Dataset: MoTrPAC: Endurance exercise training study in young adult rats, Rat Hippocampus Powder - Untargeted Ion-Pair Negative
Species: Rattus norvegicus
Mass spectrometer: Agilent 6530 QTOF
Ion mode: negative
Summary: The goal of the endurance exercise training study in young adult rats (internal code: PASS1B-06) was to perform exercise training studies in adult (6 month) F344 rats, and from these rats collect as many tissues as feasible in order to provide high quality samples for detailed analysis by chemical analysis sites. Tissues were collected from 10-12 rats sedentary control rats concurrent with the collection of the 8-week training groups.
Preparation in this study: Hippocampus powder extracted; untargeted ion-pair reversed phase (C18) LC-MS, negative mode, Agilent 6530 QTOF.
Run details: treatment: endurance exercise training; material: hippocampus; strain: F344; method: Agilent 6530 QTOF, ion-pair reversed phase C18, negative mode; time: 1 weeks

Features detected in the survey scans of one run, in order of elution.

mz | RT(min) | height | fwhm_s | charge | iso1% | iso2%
557.013 | 13.67 | 1.2e3 | 16 | - | - | -
100.934 | 13.67 | 1.1e3 | 5 | - | - | -
1166.695 | 13.69 | 3.0e3 | 38 | - | - | -
721.039 | 13.69 | 2.7e3 | 41 | 1 | 53 | -
779.045 | 13.69 | 2.6e3 | 16 | - | - | -
757.043 | 13.69 | 2.5e3 | 42 | - | - | -
729.036 | 13.69 | 2.3e3 | 45 | - | - | -
745.039 | 13.69 | 2.3e3 | 52 | - | - | -
807.047 | 13.69 | 2.2e3 | 32 | - | - | -
819.053 | 13.69 | 2.2e3 | 33 | - | - | -
359.185 | 13.69 | 1.9e3 | 9 | - | - | -
855.061 | 13.69 | 1.6e3 | 9 | - | - | -
826.054 | 13.69 | 1.6e3 | 31 | - | - | -
656.049 | 13.69 | 1.5e3 | 14 | - | - | -
609.020 | 13.69 | 1.5e3 | 9 | - | - | -
645.023 | 13.69 | 1.5e3 | 10 | - | - | -
899.059 | 13.69 | 1.5e3 | 34 | 1 | 70 | -
875.047 | 13.69 | 1.5e3 | 22 | - | - | -
444.162 | 13.69 | 1.4e3 | 6 | - | - | -
381.165 | 13.69 | 1.3e3 | 6 | - | - | -
923.067 | 13.69 | 1.3e3 | 35 | - | - | -
646.037 | 13.69 | 1.3e3 | 30 | - | - | -
617.027 | 13.69 | 1.3e3 | 12 | - | - | -
692.046 | 13.69 | 1.2e3 | 18 | - | - | -
674.035 | 13.69 | 1.1e3 | 26 | - | - | -
951.066 | 13.69 | 1.1e3 | 18 | - | - | -
454.251 | 13.69 | 1.0e3 | 7 | - | - | -
791.047 | 13.70 | 3.2e3 | 47 | - | - | -
767.044 | 13.70 | 2.6e3 | 22 | - | - | -
795.040 | 13.70 | 2.5e3 | 35 | - | - | -
737.036 | 13.70 | 2.5e3 | 11 | - | - | -
835.058 | 13.70 | 2.2e3 | 16 | 1 | 58 | -
885.057 | 13.70 | 1.8e3 | 27 | - | - | -
864.061 | 13.70 | 1.8e3 | 11 | - | - | -
794.053 | 13.70 | 1.4e3 | 25 | - | - | -
840.060 | 13.70 | 1.4e3 | 38 | - | - | -
824.065 | 13.70 | 1.4e3 | 22 | - | - | -
880.061 | 13.70 | 1.4e3 | 20 | - | - | -
143.991 | 13.70 | 1.2e3 | 33 | - | - | -
906.076 | 13.70 | 1.2e3 | 10 | - | - | -
